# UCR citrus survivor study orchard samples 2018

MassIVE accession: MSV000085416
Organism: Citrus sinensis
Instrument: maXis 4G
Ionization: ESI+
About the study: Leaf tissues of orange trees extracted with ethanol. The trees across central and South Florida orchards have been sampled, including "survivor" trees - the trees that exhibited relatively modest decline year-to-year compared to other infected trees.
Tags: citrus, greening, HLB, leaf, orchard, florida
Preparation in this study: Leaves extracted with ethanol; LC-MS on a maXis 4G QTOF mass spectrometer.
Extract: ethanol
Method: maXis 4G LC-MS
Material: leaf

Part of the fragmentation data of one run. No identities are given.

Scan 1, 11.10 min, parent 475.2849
<peaks>
[475.2847,971]
[419.2224,131]
[314.1472,203]
[313.1423,999]
[311.1267,45]
[271.0974,115]
[260.0999,52]
[259.0972,176]
[257.0795,215]
[251.0680,76]
[245.0809,66]
[215.0330,72]
[203.0326,104]
[201.0554,47]
</peaks>

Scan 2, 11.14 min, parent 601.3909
<peaks>
[601.3909,141]
[598.4442,66]
[382.2041,90]
[381.2065,280]
[345.2435,323]
[338.0962,85]
[314.1476,165]
[313.1429,999]
[312.1337,57]
[297.1110,72]
[257.0793,125]
[243.1736,70]
[222.1890,59]
[221.1896,169]
[216.0314,50]
[204.1843,81]
[203.1793,202]
[193.1249,46]
[125.0604,64]
[121.0306,51]
[81.0321,46]
</peaks>

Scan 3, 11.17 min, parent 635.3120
<peaks>
[635.3125,999]
[633.4851,182]
[633.2975,286]
[633.1467,75]
[591.2717,56]
[590.2715,168]
[589.2701,487]
[587.2543,72]
[549.2363,35]
[404.1915,38]
[340.1123,78]
[339.1082,160]
[338.1028,585]
[311.1095,108]
[310.1069,430]
[310.0699,67]
[284.0504,48]
[280.0569,55]
[267.0500,35]
[253.1790,59]
[252.1743,306]
[250.1602,50]
</peaks>

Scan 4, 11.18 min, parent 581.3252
<peaks>
[581.3241,999]
[579.5023,20]
[579.3962,24]
[512.2506,23]
[471.2109,18]
[464.3105,20]
[398.3750,30]
[397.3608,37]
[350.1453,131]
[349.1507,46]
[339.2245,37]
[339.1402,25]
[327.1591,52]
[321.1557,38]
[285.0271,18]
[266.0883,70]
[265.0840,181]
[264.0705,18]
[259.0940,36]
[217.0536,18]
[159.1197,24]
[141.0968,18]
</peaks>

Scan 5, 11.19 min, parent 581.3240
<peaks>
[581.3254,999]
[579.6630,28]
[579.3749,24]
[562.5388,25]
[562.2903,21]
[546.4752,23]
[512.2484,30]
[511.2576,38]
[493.8483,21]
[351.1517,30]
[350.1373,55]
[349.1417,40]
[327.1624,51]
[313.1393,30]
[275.0764,25]
[265.0836,288]
[259.0948,27]
[250.1602,28]
[207.0969,21]
[131.0700,20]
[122.0943,20]
[106.0512,29]
</peaks>

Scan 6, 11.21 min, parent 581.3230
<peaks>
[581.3221,999]
[579.4023,98]
[579.3057,60]
[579.2055,43]
[477.3337,48]
[419.1868,78]
[397.3650,49]
[351.1510,43]
[350.1396,83]
[349.1449,57]
[339.2218,40]
[327.1602,46]
[314.1416,37]
[313.1371,38]
[266.0830,53]
[265.0845,208]
[239.0671,40]
[194.1152,56]
[189.0546,49]
[121.1021,59]
[107.0806,38]
[82.0368,44]
</peaks>

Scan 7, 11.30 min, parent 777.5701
<peaks>
[777.5700,999]
[775.5551,20]
[775.4583,39]
[774.5066,19]
[773.6223,19]
[493.4023,14]
[438.1985,15]
[385.1797,21]
[338.3462,15]
[337.2733,18]
[335.2608,16]
[313.1462,22]
[277.1774,23]
[250.1582,17]
[217.1243,17]
[196.1146,19]
[181.0867,19]
[163.1458,18]
[162.1332,14]
[161.1309,18]
[159.1179,16]
[133.1061,14]
</peaks>

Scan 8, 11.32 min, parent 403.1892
<peaks>
[403.1850,999]
[401.2945,96]
[349.1586,94]
[345.2431,150]
[336.1310,266]
[335.1289,742]
[334.1212,360]
[334.0878,104]
[305.1202,96]
[258.0907,106]
[241.0854,94]
[228.0812,99]
[211.0881,187]
[200.0186,99]
[183.0668,91]
[182.0699,113]
[149.0975,94]
[129.0370,99]
[124.0437,94]
[122.9755,91]
[103.0707,116]
[80.9480,163]
</peaks>

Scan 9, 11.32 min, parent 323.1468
<peaks>
[323.1453,999]
[321.3154,122]
[311.1289,95]
[297.1112,326]
[281.0780,615]
[271.0946,178]
[267.0685,96]
[259.0946,153]
[255.0664,246]
[253.0874,145]
[243.1032,127]
[243.0662,137]
[241.0480,349]
[239.0717,375]
[225.0910,91]
[213.0546,292]
[211.0755,140]
[185.0596,196]
[183.0856,121]
[181.0990,93]
[155.0868,142]
[143.0490,91]
</peaks>

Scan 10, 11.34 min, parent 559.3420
<peaks>
[559.3404,107]
[557.4263,75]
[557.2526,49]
[382.2109,233]
[381.2077,999]
[353.2117,47]
[351.1649,42]
[339.1638,60]
[327.1565,43]
[325.1415,107]
[313.1444,42]
[309.1614,42]
[270.0847,56]
[253.1098,60]
[245.0827,53]
[241.0707,45]
[232.0986,50]
[215.1077,51]
[213.0906,66]
[181.0872,44]
[161.1326,45]
[123.1171,55]
</peaks>

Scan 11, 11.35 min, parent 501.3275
<peaks>
[251.1611,281]
[250.1597,999]
[235.1344,208]
[234.1259,180]
[220.1122,131]
</peaks>

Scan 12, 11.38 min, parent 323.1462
<peaks>
[323.1470,999]
[321.1374,131]
[299.0902,157]
[297.1114,302]
[285.1136,149]
[282.0910,86]
[281.1186,93]
[281.0798,926]
[271.0915,159]
[255.0609,244]
[253.0874,85]
[239.0707,347]
[227.0721,271]
[213.0527,180]
[197.0600,74]
[193.0853,85]
[189.0545,112]
[186.0599,109]
[183.0850,83]
[165.0687,131]
[155.0850,195]
[151.0387,88]
</peaks>

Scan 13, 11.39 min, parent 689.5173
<peaks>
[689.5131,999]
[687.5300,75]
[687.5003,89]
[687.4693,100]
[687.3555,46]
[686.4711,45]
[554.1939,62]
[389.2341,69]
[381.2126,46]
[367.2052,53]
[365.0677,46]
[309.1505,48]
[297.0892,52]
[271.1018,52]
[259.0958,71]
[230.0863,57]
[218.1235,80]
[200.0457,45]
[196.1120,72]
[193.0812,77]
[134.0602,59]
[114.8561,56]
</peaks>

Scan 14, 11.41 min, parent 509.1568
<peaks>
[506.3216,108]
[460.2483,53]
[443.2704,56]
[439.3317,51]
[299.0889,136]
[285.2394,77]
[282.0833,325]
[281.0785,999]
[279.1547,89]
[269.0778,137]
[267.1183,59]
[257.2711,54]
[254.0914,54]
[253.0735,57]
[252.0728,57]
[251.0724,392]
[229.0817,68]
[201.1560,57]
[168.1353,57]
[164.0791,54]
[138.1062,77]
[95.0848,63]
</peaks>

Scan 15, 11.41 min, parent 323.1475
<peaks>
[323.1494,999]
[311.1213,170]
[299.0875,124]
[297.1144,225]
[285.1140,223]
[282.0862,119]
[281.0752,505]
[278.2645,87]
[271.0932,332]
[256.0685,133]
[255.0637,116]
[241.0536,250]
[239.0692,322]
[235.1258,94]
[229.0511,116]
[213.0546,160]
[209.0682,87]
[203.0348,134]
[201.1639,109]
[181.0605,87]
[155.0879,193]
[153.0710,91]
</peaks>

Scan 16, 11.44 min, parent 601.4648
<peaks>
[601.4655,999]
[599.4512,159]
[598.4480,275]
[539.4194,20]
[381.2018,25]
[346.2408,18]
[345.2450,61]
[313.1404,45]
[297.2568,21]
[297.2281,19]
[245.0766,23]
[243.1702,44]
[217.1157,23]
[213.1639,22]
[179.1098,18]
[177.1280,20]
[147.0439,37]
[145.0990,19]
[123.0792,22]
[123.0423,23]
[83.0486,20]
[81.0308,63]
</peaks>

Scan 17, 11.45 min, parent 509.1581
<peaks>
[507.3624,57]
[507.2791,87]
[507.2217,62]
[471.2550,59]
[465.3847,95]
[385.2124,71]
[381.3343,95]
[331.0809,65]
[325.1469,73]
[299.0948,204]
[282.0826,389]
[281.0782,999]
[267.0974,76]
[258.0248,65]
[252.1740,62]
[252.0699,168]
[251.0695,615]
[250.1560,68]
[243.0669,56]
[211.0682,71]
[187.0416,59]
[171.0151,59]
</peaks>

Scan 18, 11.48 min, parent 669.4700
<peaks>
[669.4703,999]
[666.4949,14]
[429.3902,14]
[428.2934,14]
[413.2808,14]
[389.2280,57]
[360.2548,13]
[349.1380,29]
[346.2431,24]
[345.2382,53]
[337.2691,22]
[335.2110,21]
[334.2091,55]
[333.2040,327]
[244.1737,16]
[243.1659,24]
[237.1091,14]
[135.1141,19]
[95.0820,28]
[81.0317,28]
</peaks>

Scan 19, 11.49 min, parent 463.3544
<peaks>
[463.3548,999]
[461.3679,64]
[461.2959,58]
[461.2598,67]
[389.2916,70]
[298.1550,84]
[277.1468,60]
[249.1529,64]
[243.0909,77]
[241.0859,99]
[231.0995,73]
[229.0759,70]
[223.0715,73]
[199.0284,86]
[198.0703,68]
[187.1151,58]
[183.0433,77]
[165.0838,71]
[155.0114,92]
[137.0970,54]
[137.0535,54]
[119.0942,77]
</peaks>

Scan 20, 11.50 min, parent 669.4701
<peaks>
[669.4698,999]
[667.4478,16]
[541.3736,12]
[450.3506,12]
[429.3635,12]
[428.2930,12]
[395.2391,11]
[390.2277,24]
[389.2294,87]
[349.1425,41]
[346.2405,21]
[345.2405,125]
[338.2751,13]
[337.2707,38]
[334.2047,38]
[333.2024,221]
[313.1400,21]
[281.1337,13]
[193.0836,12]
[125.0581,37]
[93.0728,12]
[81.0303,19]
</peaks>

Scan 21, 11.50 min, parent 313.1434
<peaks>
[313.1400,999]
[311.1145,158]
[304.0229,105]
[271.0929,282]
[259.0837,136]
[257.0806,853]
[255.1031,118]
[243.0593,214]
[229.0494,115]
[215.0288,236]
[213.0574,124]
[210.0602,140]
[203.0344,161]
[201.0897,105]
[201.0562,118]
[193.1641,102]
[187.0408,180]
[155.0897,133]
[149.0617,136]
[128.0625,133]
[123.1144,112]
[123.0380,124]
</peaks>

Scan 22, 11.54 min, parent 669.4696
<peaks>
[669.4723,999]
[667.4444,55]
[667.3859,87]
[667.3530,92]
[666.3721,53]
[389.2385,95]
[349.1399,212]
[346.2444,52]
[345.2399,453]
[336.1327,43]
[335.1322,55]
[333.2052,124]
[331.1800,43]
[313.1412,67]
[272.0602,87]
[252.0667,48]
[217.1231,53]
[163.1465,50]
[161.1333,49]
[125.0570,104]
[81.0697,47]
[81.0306,53]
</peaks>

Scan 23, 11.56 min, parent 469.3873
<peaks>
[469.3867,999]
[467.3675,80]
[467.2758,123]
[467.2439,81]
[466.3624,132]
[465.3799,53]
[443.3154,75]
[409.1872,55]
[383.2978,80]
[380.2735,67]
[361.1632,56]
[267.1240,62]
[253.1057,53]
[225.9924,71]
[215.1880,61]
[205.1612,74]
[177.0887,92]
[153.9945,53]
[153.0518,61]
[141.0946,81]
[123.0416,81]
[91.0588,58]
</peaks>

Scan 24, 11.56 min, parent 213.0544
<peaks>
[213.0572,999]
[186.0636,108]
[185.0591,69]
[183.0228,138]
[171.0444,79]
[138.1001,46]
[128.0595,99]
[121.1018,76]
[110.0966,118]
</peaks>

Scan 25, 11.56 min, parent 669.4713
<peaks>
[669.4637,666]
[667.4414,153]
[667.3633,694]
[667.3087,244]
[666.4304,96]
[545.4637,113]
[351.1815,76]
[351.1463,106]
[350.1479,223]
[349.1417,251]
[345.2440,999]
[335.1244,498]
[333.1974,81]
[269.1413,106]
[261.1868,94]
[259.1046,88]
[243.1726,330]
[231.0669,115]
[229.0807,161]
[219.1091,79]
[203.1796,100]
[81.0305,134]
</peaks>

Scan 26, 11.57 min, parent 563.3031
<peaks>
[563.3019,999]
[561.4404,33]
[536.3116,40]
[535.2771,83]
[534.2634,35]
[508.2743,26]
[507.2766,27]
[462.2195,35]
[461.2345,32]
[448.2300,59]
[447.2203,126]
[446.2060,56]
[435.2556,93]
[434.2437,38]
[434.1989,25]
[420.2290,25]
[419.2144,91]
[405.2088,71]
[404.1972,51]
[310.3149,28]
[125.0555,26]
[107.0854,46]
</peaks>

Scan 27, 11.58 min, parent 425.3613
<peaks>
[425.3585,999]
[423.2742,56]
[423.2010,128]
[423.1245,64]
[395.2447,72]
[355.2028,45]
[258.0924,52]
[243.0680,42]
[224.1335,48]
[217.1588,50]
[179.1410,90]
[177.0949,56]
[158.1030,41]
[145.8262,63]
[137.0559,78]
[136.0836,43]
[127.0356,54]
[123.1186,74]
[123.0404,65]
[119.0874,45]
[115.0547,43]
[109.1034,61]
</peaks>

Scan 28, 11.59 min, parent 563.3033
<peaks>
[561.2682,362]
[560.5357,684]
[549.3539,370]
[542.4390,488]
[518.2626,433]
[501.4308,417]
[447.2200,716]
[436.2538,464]
[435.2558,464]
[434.2592,425]
[433.1985,842]
[432.2046,378]
[422.2451,386]
[419.2183,999]
[405.2021,637]
[403.1945,677]
[332.2364,409]
[310.3133,740]
[282.2769,747]
[231.0986,512]
[209.1167,362]
[125.0574,386]
</peaks>

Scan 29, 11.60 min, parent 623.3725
<peaks>
[623.3724,999]
[621.4235,83]
[621.3649,92]
[621.3050,75]
[611.5266,57]
[605.4655,59]
[561.2817,58]
[508.2519,51]
[417.2100,55]
[404.2008,166]
[403.1887,775]
[396.2613,82]
[365.2694,68]
[324.1296,54]
[321.0579,54]
[293.1788,51]
[292.0084,48]
[290.1892,62]
[229.0863,48]
[227.9275,70]
[211.0914,47]
[193.0811,75]
</peaks>

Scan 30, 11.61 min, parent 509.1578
<peaks>
[507.4415,75]
[507.4073,93]
[507.2608,48]
[506.4328,47]
[374.2446,68]
[373.2362,129]
[321.1694,54]
[300.1042,54]
[299.1309,52]
[299.0908,217]
[285.2751,49]
[282.0798,173]
[281.0784,999]
[269.0782,82]
[267.0944,49]
[256.2713,80]
[252.0721,181]
[251.0659,346]
[227.0553,47]
[221.0897,63]
[117.9573,53]
[81.0708,73]
</peaks>

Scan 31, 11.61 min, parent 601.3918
<peaks>
[601.3931,585]
[599.8852,147]
[599.4559,232]
[565.2722,131]
[532.3943,131]
[443.2457,190]
[442.2648,275]
[440.2534,246]
[407.2719,142]
[382.2108,395]
[381.2074,999]
[347.2395,139]
[345.2405,726]
[339.1569,182]
[281.0753,128]
[269.0831,174]
[247.0817,139]
[243.1711,355]
[157.1033,128]
[123.0377,182]
[87.0453,147]
[81.0291,278]
</peaks>

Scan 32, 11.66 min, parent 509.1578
<peaks>
[507.4469,71]
[507.3891,62]
[507.3427,62]
[335.2153,56]
[299.0883,243]
[295.1637,70]
[283.2729,84]
[283.1132,71]
[282.0800,159]
[281.0778,999]
[281.0314,77]
[269.0775,155]
[267.1093,60]
[252.0679,207]
[251.0678,857]
[229.1001,57]
[227.0796,59]
[223.0920,65]
[215.0344,57]
[205.0890,63]
[140.8967,76]
[105.0716,73]
</peaks>

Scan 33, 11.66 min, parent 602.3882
<peaks>
[599.3447,283]
[477.2683,212]
[443.2562,214]
[442.2592,160]
[441.2492,246]
[440.2437,999]
[381.2026,182]
[349.1378,303]
[346.2399,224]
[345.2411,773]
[338.1045,244]
[315.1563,199]
[314.1483,460]
[313.1420,952]
[282.0827,177]
[280.0600,157]
[278.0988,359]
[243.1742,455]
[203.1763,170]
[166.0514,344]
[163.1453,288]
[121.0297,652]
</peaks>

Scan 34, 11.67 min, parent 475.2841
<peaks>
[475.2904,98]
[473.3603,63]
[473.2352,102]
[472.3883,60]
[342.1731,68]
[335.1362,59]
[314.1468,237]
[313.1432,999]
[311.1292,68]
[277.1818,58]
[271.0954,87]
[258.0818,54]
[257.0786,125]
[255.1023,67]
[251.0677,240]
[245.1167,76]
[217.0481,80]
[215.0313,134]
[211.0881,60]
[201.0521,63]
[187.0686,54]
[123.1200,64]
</peaks>

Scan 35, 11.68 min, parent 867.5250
<peaks>
[867.5255,999]
[863.6434,84]
[803.5248,62]
[643.5145,77]
[642.5151,175]
[641.5129,378]
[590.1738,61]
[577.5225,57]
[467.2109,54]
[465.3458,82]
[460.2057,57]
[381.2857,84]
[375.2524,86]
[357.2379,59]
[263.1672,66]
[259.0936,92]
[233.1481,59]
[166.0560,60]
[161.1313,72]
[145.1035,61]
[126.1003,77]
[123.0375,78]
</peaks>

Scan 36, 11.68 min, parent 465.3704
<peaks>
[465.3714,999]
[463.3448,126]
[463.2754,152]
[463.2043,71]
[427.4007,78]
[427.3592,390]
[409.2577,78]
[409.2242,92]
[406.2290,78]
[365.2758,96]
[316.7944,57]
[300.1331,64]
[281.0473,59]
[269.1980,57]
[251.0314,71]
[237.0733,146]
[235.1269,65]
[229.0868,54]
[229.0062,54]
[196.0641,54]
[155.0087,59]
[153.0524,84]
</peaks>

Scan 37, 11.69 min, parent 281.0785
<peaks>
[281.0777,999]
[279.1209,85]
[273.0733,76]
[265.2538,127]
[262.1776,93]
[258.8979,85]
[236.9098,79]
[203.1868,90]
[197.1291,99]
[195.0974,104]
[191.0851,85]
[182.0435,107]
[181.0841,90]
[179.1056,104]
[164.0727,104]
[157.0689,73]
[153.1272,79]
[138.1461,73]
[137.1352,76]
[113.0593,73]
[111.0763,102]
[90.9766,102]
</peaks>

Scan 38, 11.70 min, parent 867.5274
<peaks>
[867.5270,999]
[865.6443,142]
[865.5284,142]
[864.5619,99]
[864.4901,142]
[803.5195,168]
[642.5153,472]
[641.5100,833]
[641.4482,114]
[381.3012,242]
[352.8064,88]
[313.1398,231]
[238.0060,95]
[219.0981,110]
[203.1080,153]
[199.1195,86]
[181.0900,127]
[169.9724,91]
[159.1150,88]
[151.1527,95]
[121.0944,95]
[109.1001,86]
</peaks>

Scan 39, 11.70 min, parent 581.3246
<peaks>
[581.3176,999]
[579.4160,248]
[578.5797,356]
[543.3560,235]
[512.2557,261]
[495.2371,191]
[395.3414,226]
[350.1417,404]
[349.1477,591]
[327.1614,235]
[321.1406,295]
[313.1449,217]
[279.1028,248]
[271.0960,191]
[269.0836,187]
[265.0885,352]
[259.0972,221]
[253.1015,221]
[231.1472,213]
[211.0807,187]
[121.0570,217]
[119.0867,261]
</peaks>

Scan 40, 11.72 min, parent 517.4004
<peaks>
[517.4034,999]
[515.3900,51]
[313.1516,64]
[274.0791,52]
[260.0965,90]
[259.0956,230]
[257.0788,56]
[249.1034,46]
[243.0661,90]
[215.0284,44]
[205.0432,50]
[203.0375,55]
[197.0803,74]
[189.9675,60]
[175.0423,48]
[161.1353,52]
[157.0986,61]
[133.0962,46]
[131.0686,42]
[129.0090,43]
[123.0412,48]
[84.0860,55]
</peaks>

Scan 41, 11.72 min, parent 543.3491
<peaks>
[541.5439,41]
[476.2839,89]
[475.2850,273]
[315.1516,67]
[314.1470,81]
[313.1426,546]
[273.1139,48]
[258.0804,152]
[257.0817,999]
[254.1536,46]
[242.0577,40]
[229.0823,66]
[217.0512,43]
[215.0666,65]
[215.0340,129]
[203.0337,60]
</peaks>

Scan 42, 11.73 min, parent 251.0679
<peaks>
[251.0702,999]
[237.1463,125]
[235.1346,115]
[220.1125,135]
[123.0801,135]
[85.1010,235]
</peaks>

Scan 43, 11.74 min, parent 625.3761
<peaks>
[625.3731,999]
[623.3615,88]
[623.3028,12]
[622.4111,9]
[622.0278,26]
[550.4199,10]
[538.4734,11]
[498.4279,11]
[389.1796,9]
[348.3025,8]
[345.2409,10]
[334.1093,15]
[327.1689,9]
[311.1517,7]
[309.1310,11]
[301.2524,8]
[293.0754,7]
[230.0922,15]
[229.0917,9]
[183.0417,8]
[123.0413,10]
[119.0852,63]
</peaks>

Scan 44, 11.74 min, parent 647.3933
<peaks>
[647.3898,999]
[645.4714,414]
[645.3076,106]
[493.3537,63]
[486.3776,53]
[403.2161,56]
[353.1967,53]
[340.1993,53]
[314.2861,60]
[296.0821,61]
[285.1094,68]
[281.0613,60]
[266.0954,68]
[265.0923,73]
[264.0775,59]
[251.1297,54]
[239.0513,64]
[230.1259,54]
[189.0548,56]
[161.1317,68]
[147.1214,74]
[135.1181,64]
</peaks>

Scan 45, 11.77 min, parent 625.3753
<peaks>
[625.3766,999]
[623.4275,11]
[623.3653,31]
[622.4517,6]
[622.0356,31]
[587.4765,6]
[497.4202,10]
[422.7883,6]
[379.2232,6]
[365.2635,6]
[335.2539,10]
[300.0851,8]
[285.1302,6]
[250.9147,8]
[237.1441,8]
[229.0872,12]
[226.0483,6]
[199.0743,7]
[185.1347,11]
[147.1144,6]
[141.0572,7]
[123.0391,9]
</peaks>

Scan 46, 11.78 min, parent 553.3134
<peaks>
[553.3139,591]
[551.6342,367]
[551.5231,197]
[551.4091,122]
[551.2698,174]
[550.6292,999]
[535.5108,93]
[383.1318,102]
[365.2082,100]
[327.1545,286]
[325.1601,91]
[315.0821,315]
[298.3479,124]
[298.0775,102]
[297.0695,440]
[282.2784,100]
[279.2550,93]
[277.2587,91]
[237.1061,176]
[147.0415,89]
[123.0417,182]
[107.0836,124]
</peaks>

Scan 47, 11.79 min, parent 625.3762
<peaks>
[625.3768,999]
[623.4437,9]
[623.4009,10]
[623.3542,33]
[623.0406,12]
[622.0258,27]
[609.4471,11]
[579.5311,8]
[497.4233,43]
[418.4956,9]
[346.2400,8]
[323.1414,8]
[313.2721,8]
[254.2498,8]
[234.1944,10]
[233.1947,21]
[233.1033,8]
[229.9299,8]
[219.1780,8]
[195.0656,10]
[123.0405,16]
[110.0295,12]
</peaks>

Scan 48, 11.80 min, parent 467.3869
<peaks>
[467.3888,630]
[465.3708,999]
[456.6707,52]
[435.2695,67]
[405.3585,55]
[405.0869,60]
[391.7953,73]
[341.1617,64]
[339.2920,70]
[303.1597,61]
[251.0889,61]
[243.0780,67]
[239.2298,52]
[239.0595,54]
[213.1452,54]
[206.1254,80]
[197.1153,80]
[197.0826,62]
[179.0719,87]
[164.1505,74]
[125.0206,52]
[116.0739,58]
</peaks>

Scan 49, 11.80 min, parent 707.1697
<peaks>
[707.1763,999]
[705.3944,80]
[704.2839,23]
[693.1192,23]
[683.7828,28]
[578.5202,41]
[577.4774,26]
[530.4963,44]
[491.3729,25]
[447.1142,33]
[446.1218,24]
[429.1195,30]
[403.1199,22]
[345.2388,23]
[313.1441,55]
[287.0107,25]
[276.2718,69]
[226.0527,26]
[217.1227,41]
[184.0774,47]
[165.0540,22]
[161.0960,28]
</peaks>

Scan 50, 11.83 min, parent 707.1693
<peaks>
[707.1668,999]
[577.5197,195]
[548.5036,70]
[531.4951,109]
[530.4875,233]
[518.5076,84]
[381.2054,90]
[357.0718,84]
[327.1692,111]
[313.1434,87]
[295.1508,84]
[287.0013,90]
[277.2704,93]
[276.2672,481]
[272.2546,94]
[264.2664,66]
[229.0892,122]
[217.1228,73]
[215.0734,66]
[197.0765,62]
[137.0553,84]
[109.0713,64]
</peaks>

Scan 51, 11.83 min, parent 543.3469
<peaks>
[476.2888,104]
[475.2838,248]
[315.1580,71]
[314.1472,140]
[313.1448,730]
[259.0936,57]
[258.0844,195]
[257.0813,999]
[229.1946,47]
[229.0858,42]
[217.0493,55]
[215.0710,118]
[215.0342,106]
[203.0340,91]
</peaks>

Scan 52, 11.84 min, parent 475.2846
<peaks>
[475.2906,388]
[473.3629,81]
[473.2765,55]
[419.2287,68]
[314.1480,85]
[313.1431,365]
[273.0417,48]
[259.0930,41]
[258.0866,116]
[257.0799,999]
[251.0685,252]
[242.0590,68]
[237.1045,44]
[217.0538,141]
[215.0784,62]
[203.0310,55]
[197.0806,41]
[193.0770,42]
[187.0367,99]
[186.0282,40]
[163.0754,42]
[109.0947,40]
</peaks>

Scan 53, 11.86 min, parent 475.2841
<peaks>
[475.2840,180]
[473.2355,83]
[315.0717,58]
[314.1458,71]
[313.1467,283]
[286.0178,74]
[273.1099,97]
[259.0970,84]
[258.0831,57]
[257.0815,999]
[251.0681,442]
[251.0397,55]
[245.1209,85]
[242.0575,60]
[229.0856,66]
[216.0830,108]
[215.0650,122]
[215.0368,65]
[191.0262,55]
[187.0733,56]
[157.0837,74]
[121.1005,56]
</peaks>

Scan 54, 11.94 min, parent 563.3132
<peaks>
[563.3130,999]
[404.1895,266]
[403.1889,721]
[336.1293,111]
[335.1245,599]
[334.1166,970]
[319.0908,79]
[177.0557,63]
</peaks>

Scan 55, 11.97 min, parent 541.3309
<peaks>
[541.3331,225]
[539.2713,56]
[382.2116,196]
[381.2054,453]
[325.1429,120]
[314.1461,188]
[313.1443,999]
[299.0957,80]
[297.1125,100]
[281.0785,344]
[271.0963,91]
[269.0794,59]
[257.0828,169]
[203.0334,61]
[162.1398,50]
[161.1336,148]
[80.9507,45]
</peaks>

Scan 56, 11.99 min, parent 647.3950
<peaks>
[647.3964,145]
[645.4780,195]
[644.4390,83]
[333.2085,71]
[315.1529,105]
[314.1432,232]
[313.1436,999]
[271.0958,216]
[265.0838,55]
[264.0730,53]
[257.0804,335]
[243.1003,65]
[229.0916,89]
[229.0437,83]
[223.0665,55]
[204.1448,57]
[187.0410,64]
[167.0733,54]
[163.1448,54]
[133.1017,135]
[123.0406,102]
[80.0252,53]
</peaks>

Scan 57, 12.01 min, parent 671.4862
<peaks>
[671.4851,999]
[669.4633,40]
[669.3818,21]
[669.3273,47]
[560.5062,25]
[389.2318,48]
[353.1931,24]
[351.1750,22]
[350.1414,68]
[349.1398,190]
[346.2415,60]
[345.2419,136]
[342.0762,21]
[333.2048,125]
[331.1999,28]
[314.1458,32]
[259.0987,32]
[257.0804,26]
[243.1650,25]
[161.1313,23]
[125.0997,31]
[105.0755,21]
</peaks>

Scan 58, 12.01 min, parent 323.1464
<peaks>
[323.1469,999]
[321.1484,91]
[299.0912,137]
[297.1118,240]
[294.0718,177]
[285.1138,149]
[282.0784,132]
[281.0781,480]
[271.0929,79]
[261.8919,110]
[259.9037,69]
[253.0884,72]
[241.0508,190]
[239.0700,553]
[227.0655,76]
[217.0505,83]
[215.0343,72]
[213.0545,104]
[211.0789,156]
[195.1005,79]
[183.0788,67]
[91.0552,80]
</peaks>

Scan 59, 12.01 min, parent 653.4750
<peaks>
[653.4741,999]
[651.4402,75]
[650.4913,72]
[593.4775,76]
[592.4929,97]
[383.0759,78]
[373.2335,76]
[365.1579,83]
[337.2734,100]
[328.1650,99]
[327.1606,99]
[325.1602,88]
[321.2467,72]
[317.2058,73]
[313.1536,73]
[181.0853,75]
[165.1311,78]
[162.9050,76]
[125.0533,81]
[111.1152,75]
[109.1012,92]
[97.0626,112]
</peaks>

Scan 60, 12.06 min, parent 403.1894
<peaks>
[403.1841,738]
[401.2178,104]
[401.1813,177]
[373.9391,97]
[369.3449,82]
[359.9828,109]
[358.2238,135]
[348.1975,90]
[345.1058,87]
[337.1312,77]
[336.1411,150]
[335.1259,999]
[334.1160,522]
[319.0948,165]
[247.7751,87]
[237.0335,111]
[227.0712,131]
[215.0648,99]
[213.0510,131]
[119.0889,131]
[82.9449,179]
[80.9461,443]
</peaks>

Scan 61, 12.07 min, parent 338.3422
<peaks>
[338.3450,999]
[322.3181,128]
[321.3181,266]
[303.2992,154]
[223.2004,117]
[209.0764,159]
[198.1875,112]
[167.1444,183]
[167.0693,159]
[156.1415,173]
[149.1269,93]
[142.1228,93]
[128.1449,117]
[121.1011,96]
[114.0947,130]
[111.1153,197]
[109.0993,210]
[100.0747,173]
[95.0852,120]
[86.0586,106]
[83.0856,191]
[81.0704,104]
</peaks>

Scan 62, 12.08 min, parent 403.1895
<peaks>
[403.1849,999]
[401.2992,100]
[401.1147,112]
[361.2347,164]
[336.1136,145]
[335.1239,460]
[334.1207,236]
[272.9977,124]
[243.1016,112]
[237.1043,106]
[226.0707,142]
[223.0076,106]
[213.0518,103]
[197.0808,109]
[189.0886,109]
[189.0586,97]
[141.0499,97]
[138.0968,100]
[137.0559,200]
[117.9954,106]
[107.0850,100]
[95.0478,100]
</peaks>

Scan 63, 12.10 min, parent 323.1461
<peaks>
[323.1452,999]
[311.1316,138]
[297.1117,146]
[285.1106,134]
[281.0789,346]
[271.0964,70]
[253.0860,79]
[241.0863,90]
[241.0479,334]
[239.0704,197]
[229.0490,126]
[219.1420,58]
[215.0374,54]
[213.0557,188]
[203.1849,66]
[185.0617,76]
[181.0609,72]
[169.0485,57]
[168.0599,109]
[155.0660,58]
[153.0687,61]
[140.9948,54]
</peaks>
